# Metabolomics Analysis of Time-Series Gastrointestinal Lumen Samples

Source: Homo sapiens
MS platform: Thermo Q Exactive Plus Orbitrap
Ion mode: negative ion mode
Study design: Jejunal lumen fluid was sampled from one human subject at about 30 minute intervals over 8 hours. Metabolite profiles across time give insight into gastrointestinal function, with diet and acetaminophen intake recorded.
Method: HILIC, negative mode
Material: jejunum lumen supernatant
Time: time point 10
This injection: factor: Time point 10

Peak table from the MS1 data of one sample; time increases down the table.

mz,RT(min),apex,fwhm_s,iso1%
509.310,5.86,3.4e5,4,32
476.277,5.86,1.8e5,2,27
495.222,5.86,8.4e4,2,29
452.277,5.87,3.2e5,2,25
348.176,5.87,2.8e5,2,43
300.618,5.87,1.5e5,3,31
213.086,5.87,1.5e5,6,15
837.246,5.87,1.4e5,4,35
247.027,5.87,1.4e5,4,-
626.297,5.87,8.7e4,3,33
278.605,5.88,2.7e5,3,36
294.618,5.89,1.1e5,3,36
115.919,5.89,1.5e5,3,-
233.066,5.89,9.6e4,4,-
542.314,5.90,4.8e5,3,35
275.103,5.90,4.6e5,3,17
489.269,5.90,1.7e5,2,28
517.219,5.90,1.7e5,3,26
525.232,5.90,1.1e5,3,28
552.375,5.90,1.1e5,3,31
266.605,5.91,6.7e5,3,28
100.932,5.91,3.3e5,3,-
227.055,5.91,1.7e5,5,11
378.215,5.92,5.1e5,2,18
160.060,5.92,2.7e5,8,8
194.044,5.92,2.2e5,4,13
296.099,5.92,1.5e5,3,-
217.034,5.92,9.1e4,25,-
335.151,5.92,1.5e5,2,44
165.018,5.92,8.9e4,25,-
308.634,5.93,3.6e5,2,37
460.269,5.93,2.3e5,3,28
133.049,5.93,1.5e5,24,-
61.987,5.94,2.4e5,9,-
465.248,5.94,1.3e5,3,30
217.070,5.94,1.2e5,6,11
84.007,5.94,8.4e4,8,-
112.984,5.94,3.3e5,14,-
478.316,5.94,2.0e5,3,31
492.272,5.94,1.7e5,2,23
163.060,5.94,1.2e5,3,-
140.984,5.94,8.4e4,9,-
132.866,5.95,5.1e5,4,-
142.024,5.95,4.1e5,2,-
491.285,5.95,1.1e5,2,20
423.059,5.96,2.2e5,3,16
325.030,5.96,1.4e5,3,28
526.246,5.96,9.2e4,3,-
711.341,5.96,8.9e4,3,41
489.269,5.96,3.9e5,3,25
140.009,5.96,3.1e5,2,-
555.309,5.98,1.7e5,2,-
111.030,5.98,1.5e5,11,-
115.919,5.98,1.3e5,5,-
480.295,5.98,1.2e5,3,31
350.150,5.98,1.0e5,2,23
221.065,5.98,8.4e4,8,-
553.227,5.99,3.1e5,2,32
271.081,5.99,1.3e5,23,-
431.118,5.99,1.1e5,3,-
477.123,5.99,8.5e4,2,-
140.009,5.99,5.4e5,3,4
551.321,5.99,4.4e5,3,34
97.003,5.99,2.4e5,9,-
470.297,5.99,1.8e5,2,23
114.029,5.99,1.3e5,8,-
218.103,5.99,1.2e5,3,-
595.384,6.00,1.2e5,3,37
294.618,6.00,8.3e4,3,-
132.866,6.01,4.2e5,2,-
287.611,6.01,1.0e5,3,34
100.932,6.02,3.5e5,5,-
663.374,6.02,1.2e5,4,-
314.114,6.03,1.8e5,3,21
132.866,6.04,4.2e5,1,-
309.642,6.04,1.3e5,2,42
262.619,6.05,3.8e5,2,29
489.150,6.05,1.1e5,3,32
132.866,6.05,5.6e5,2,-
275.113,6.05,2.3e5,24,-
721.364,6.05,2.3e5,2,35
239.055,6.05,1.4e5,5,14
539.321,6.05,1.3e5,20,-
232.930,6.05,1.2e5,26,21
548.228,6.05,1.0e5,2,29
181.070,6.05,8.9e4,40,-
489.269,6.06,2.5e5,2,27
286.603,6.06,1.5e5,2,26
140.984,6.06,9.4e4,9,-
419.227,6.06,4.3e5,3,25
94.979,6.06,1.9e5,1,-
491.227,6.06,1.8e5,2,29
115.919,6.06,1.3e5,12,-
218.103,6.06,1.1e5,3,-
116.927,6.07,2.4e5,16,-
455.227,6.07,9.3e4,3,26
547.144,6.07,9.0e4,2,28
510.252,6.08,2.2e5,2,36
287.611,6.08,1.5e5,2,33
657.330,6.08,1.3e5,2,34
87.007,6.08,8.7e4,7,-
94.979,6.09,6.8e5,2,-
368.133,6.09,3.4e5,2,18
414.139,6.09,2.0e5,2,19
441.175,6.09,1.2e5,2,21
481.206,6.09,1.1e5,4,26
338.148,6.09,1.1e5,2,-
489.212,6.09,8.4e4,3,35
723.379,6.10,6.6e5,3,39
363.080,6.10,2.0e5,2,-
549.146,6.10,1.5e5,3,23
277.024,6.10,1.4e5,2,-
357.182,6.10,9.1e4,3,50
413.276,6.11,1.6e5,2,23
342.173,6.11,9.9e4,3,26
466.306,6.11,9.4e4,3,14
465.248,6.11,4.7e5,3,24
180.051,6.11,3.2e5,3,8
586.344,6.12,1.5e5,2,34
142.024,6.12,6.2e5,5,-
134.863,6.12,3.8e5,36,-
100.932,6.13,3.2e5,9,-
116.927,6.13,2.5e5,8,-
61.987,6.13,1.6e5,4,-
293.087,6.13,1.2e5,3,14
329.063,6.13,9.5e4,3,13
190.071,6.13,4.9e5,4,7
215.032,6.13,4.6e5,7,7
94.979,6.13,2.1e5,2,-
226.048,6.13,1.6e5,3,-
362.156,6.13,1.6e5,2,33
132.866,6.14,4.8e5,4,-
112.984,6.14,3.2e5,10,-
179.055,6.14,1.5e5,10,-
191.055,6.14,1.5e5,23,-
236.076,6.14,8.8e4,4,-
61.987,6.14,1.7e5,4,-
243.050,6.14,1.1e5,6,-
594.363,6.14,1.1e5,2,33
344.189,6.14,9.5e4,3,20
229.071,6.15,2.0e5,4,13
132.866,6.15,4.8e5,2,-
533.092,6.15,1.4e5,2,24
159.028,6.16,2.2e5,5,7
187.940,6.17,3.4e5,35,-
443.154,6.17,2.5e5,2,24
443.191,6.17,1.4e5,3,19
275.103,6.17,1.2e5,3,14
595.385,6.17,1.3e5,3,36
504.291,6.18,1.0e5,5,-
342.173,6.18,8.7e4,4,18
132.866,6.19,4.5e5,3,-
480.295,6.19,3.5e5,3,31
363.164,6.19,2.4e5,3,37
654.349,6.19,1.0e5,3,48
140.984,6.19,9.5e4,7,-
495.295,6.19,3.1e5,2,28
263.627,6.19,1.6e5,2,24
337.092,6.20,2.6e5,5,17
61.987,6.20,1.5e5,2,-
462.285,6.20,9.6e4,3,32
87.007,6.20,9.2e4,7,-
493.243,6.20,2.7e5,2,27
531.149,6.20,2.3e5,2,32
279.147,6.20,1.8e5,3,13
241.071,6.20,1.7e5,3,-
526.247,6.20,9.2e4,2,33
572.325,6.21,1.9e5,4,38
263.080,6.21,1.6e5,2,-
262.619,6.21,1.5e5,2,33
467.191,6.21,1.1e5,1,-
328.161,6.22,6.4e5,2,49
263.139,6.22,4.7e5,2,14
532.288,6.22,1.1e5,1,25
191.018,6.22,1.4e5,26,-
692.411,6.22,9.6e4,2,-
465.353,6.24,2.8e5,3,-
564.226,6.24,1.8e5,3,-
116.328,6.26,5.9e5,3,-
461.555,6.26,3.8e5,3,-
467.070,6.26,3.3e5,2,-
500.277,6.26,2.3e5,3,-
116.576,6.26,1.8e5,3,-
465.481,6.27,3.8e5,4,-
287.611,6.28,2.7e5,2,-
122.084,6.28,2.2e5,2,-
514.483,6.29,5.1e5,3,-
446.289,6.29,2.8e5,4,-
262.619,6.29,2.4e5,4,-
128.824,6.29,4.4e5,3,-
517.508,6.29,3.0e5,1,-
511.088,6.29,2.8e5,2,-
496.272,6.29,2.7e5,2,-
129.070,6.29,1.6e5,2,-
129.072,6.29,1.3e5,2,-
526.246,6.30,3.0e5,3,26
464.483,6.31,2.7e5,4,-
478.261,6.31,1.7e5,1,-
572.325,6.32,1.3e5,3,-
582.272,6.32,8.6e4,2,-
464.129,6.32,1.2e5,2,-
243.170,6.32,1.2e5,4,-
465.272,6.32,8.3e4,4,-
464.108,6.33,1.9e5,2,35
465.342,6.33,1.1e5,3,-
532.288,6.33,8.8e4,3,-
564.225,6.33,8.4e4,6,-
132.866,6.33,4.2e5,2,-
288.619,6.33,2.3e5,2,30
288.112,6.34,2.0e5,2,-
140.984,6.34,9.2e4,7,-
157.035,6.35,1.4e5,23,-
185.044,6.35,9.4e4,7,-
100.932,6.35,3.0e5,6,-
261.087,6.35,1.2e5,4,-
232.058,6.35,9.3e4,2,-
160.840,6.35,2.3e5,5,-
162.838,6.35,2.3e5,5,-
328.161,6.35,2.0e5,2,35
316.166,6.35,1.2e5,2,-
611.378,6.36,1.0e5,2,41
528.763,6.36,1.7e5,2,28
184.079,6.36,1.6e5,3,-
531.261,6.37,2.6e5,2,20
132.065,6.37,2.4e5,2,-
132.068,6.37,1.1e5,3,-
528.486,6.37,9.3e4,2,-
464.491,6.37,1.2e5,3,-
535.108,6.37,1.0e5,3,23
89.023,6.38,4.1e5,1,-
464.117,6.39,1.4e5,3,29
132.866,6.39,4.2e5,2,-
112.984,6.39,2.0e5,5,-
431.229,6.39,1.7e5,6,-
500.277,6.39,1.2e5,5,26
170.995,6.39,9.8e4,3,-
572.325,6.39,9.7e4,2,32
100.932,6.41,2.8e5,2,-
288.609,6.41,1.7e5,3,32
363.164,6.41,1.3e5,2,44
199.060,6.41,1.3e5,6,15
576.229,6.41,8.7e4,3,38
116.927,6.42,1.8e5,3,-
216.086,6.42,1.3e5,4,13
115.919,6.42,1.1e5,5,-
757.271,6.43,1.9e5,2,42
275.113,6.43,1.0e5,20,14
200.055,6.43,9.6e4,7,7
519.076,6.43,6.1e5,3,25
89.023,6.43,5.0e5,3,-
489.138,6.43,1.0e5,2,25
61.987,6.44,1.2e5,5,-
261.127,6.45,4.5e5,3,11
567.316,6.45,2.1e5,3,37
140.984,6.45,9.1e4,3,-
160.840,6.46,3.5e5,2,-
162.838,6.46,3.5e5,2,-
255.821,6.46,1.3e5,2,-
636.297,6.46,1.2e5,2,34
257.818,6.46,1.1e5,2,-
521.272,6.46,1.1e5,2,53
197.807,6.46,9.4e4,2,-
289.616,6.47,4.6e5,2,38
498.288,6.47,4.6e5,3,27
600.227,6.47,1.4e5,2,26
164.835,6.47,9.8e4,2,-
64.250,6.47,9.4e4,2,-
462.285,6.47,5.5e5,3,28
132.866,6.48,4.8e5,5,-
112.984,6.48,2.6e5,3,-
568.266,6.48,9.7e4,2,30
232.930,6.48,1.3e5,30,-
530.278,6.49,4.6e5,2,29
100.932,6.49,3.0e5,7,-
61.987,6.49,1.5e5,3,-
331.067,6.49,9.1e4,3,-
182.027,6.50,3.7e5,3,8
187.940,6.50,3.7e5,30,-
315.135,6.50,1.3e5,3,35
215.032,6.50,1.2e5,15,-
329.063,6.50,9.0e4,4,-
467.263,6.51,3.6e5,2,28
522.282,6.51,1.8e5,2,27
663.373,6.51,1.2e5,2,38
555.170,6.52,4.5e5,2,26
116.927,6.52,2.3e5,6,-
210.076,6.52,9.5e4,3,13
133.049,6.52,8.6e4,19,-
132.866,6.52,4.7e5,9,-
555.316,6.52,9.4e4,18,33
517.243,6.52,8.3e4,2,25
322.070,6.53,8.6e4,4,23
295.051,6.53,4.0e5,3,11
100.932,6.53,3.2e5,2,-
462.176,6.53,2.0e5,2,28
446.111,6.53,1.7e5,3,25
405.223,6.53,1.4e5,5,19
140.984,6.53,9.8e4,20,-
519.157,6.54,1.8e5,3,25
425.192,6.54,1.2e5,6,-
627.185,6.54,9.5e4,4,37
191.018,6.56,2.3e5,28,-
334.122,6.56,2.3e5,2,19
575.179,6.56,1.6e5,3,26
443.155,6.57,2.2e5,2,23
381.049,6.57,1.5e5,3,23
530.278,6.57,1.3e5,2,30
505.182,6.57,8.3e4,3,31
553.300,6.57,3.5e5,2,36
100.932,6.58,3.1e5,3,-
549.146,6.58,1.5e5,3,26
522.282,6.58,1.4e5,2,29
363.080,6.58,1.1e5,2,-
302.150,6.58,4.2e5,3,18
435.187,6.59,1.7e5,2,16
348.674,6.59,8.5e4,3,42
89.023,6.59,5.5e5,11,-
565.300,6.60,5.7e5,2,37
61.987,6.60,1.6e5,4,-
368.106,6.60,4.5e5,24,16
520.266,6.60,1.4e5,2,33
481.243,6.60,1.2e5,3,-
112.984,6.61,3.4e5,11,-
61.987,6.61,1.7e5,5,-
496.267,6.62,2.6e5,2,27
363.164,6.62,1.4e5,2,47
193.035,6.62,1.1e5,3,-
116.927,6.62,3.0e5,6,-
229.080,6.62,1.3e5,2,24
253.071,6.62,9.4e4,5,-
611.378,6.63,5.7e5,2,35
189.029,6.63,1.6e5,3,10
140.009,6.64,3.2e5,2,5
574.323,6.64,2.5e5,3,35
599.319,6.64,1.6e5,2,35
336.158,6.65,8.5e4,3,48
457.081,6.65,5.8e5,2,14
142.024,6.65,4.9e5,3,4
596.147,6.65,3.8e5,4,27
116.927,6.65,3.2e5,2,-
229.033,6.65,1.5e5,3,-
97.003,6.66,1.8e5,4,-
100.932,6.66,3.4e5,7,-
530.278,6.66,1.7e5,2,33
396.092,6.67,1.4e5,7,-
440.250,6.67,1.2e5,4,22
235.071,6.67,1.1e5,4,13
462.176,6.68,5.8e5,2,28
371.074,6.68,9.8e4,3,14
229.071,6.68,2.3e5,3,11
505.264,6.68,1.5e5,2,27
493.145,6.68,1.1e5,2,25
314.208,6.69,2.2e5,3,14
61.987,6.69,1.6e5,2,-
395.061,6.69,1.2e5,3,14
144.922,6.69,9.7e4,30,-
166.016,6.70,6.2e5,3,-
116.927,6.70,3.1e5,2,-
350.184,6.70,1.2e5,3,13
571.288,6.70,1.2e5,2,23
139.025,6.71,1.3e5,1,-
116.927,6.71,3.1e5,1,-
201.087,6.71,1.2e5,5,-
505.182,6.71,1.1e5,3,36
567.316,6.72,2.1e5,2,36
227.103,6.72,2.0e5,4,14
509.238,6.72,9.2e4,3,25
87.007,6.72,8.8e4,10,-
139.025,6.73,1.7e5,1,-
411.075,6.73,5.2e5,6,12
116.927,6.73,3.2e5,4,-
129.018,6.73,1.7e5,25,-
525.305,6.73,1.6e5,2,28
89.023,6.74,4.9e5,18,-
259.075,6.74,2.2e5,3,10
159.028,6.74,2.0e5,4,7
61.987,6.74,1.7e5,3,-
356.174,6.74,1.3e5,2,41
139.025,6.75,2.2e5,4,-
112.984,6.75,3.6e5,10,-
263.139,6.78,5.7e5,2,17
183.015,6.78,2.9e5,4,-
65.013,6.78,1.3e5,17,-
327.134,6.78,1.6e5,3,23
448.160,6.79,3.5e5,2,23
485.165,6.80,4.3e5,4,25
344.156,6.80,1.3e5,2,33
578.318,6.80,1.1e5,2,33
265.132,6.80,1.0e5,3,13
75.007,6.80,9.6e4,7,-
213.879,6.81,1.1e5,9,-
315.832,6.81,9.4e4,1,-
299.865,6.81,1.0e5,2,-
259.815,6.81,6.8e5,3,-
193.814,6.81,2.0e5,2,-
261.891,6.81,1.8e5,2,-
256.821,6.81,1.8e5,2,25
219.844,6.81,1.7e5,2,-
253.826,6.81,1.5e5,2,-
297.868,6.81,1.1e5,2,-
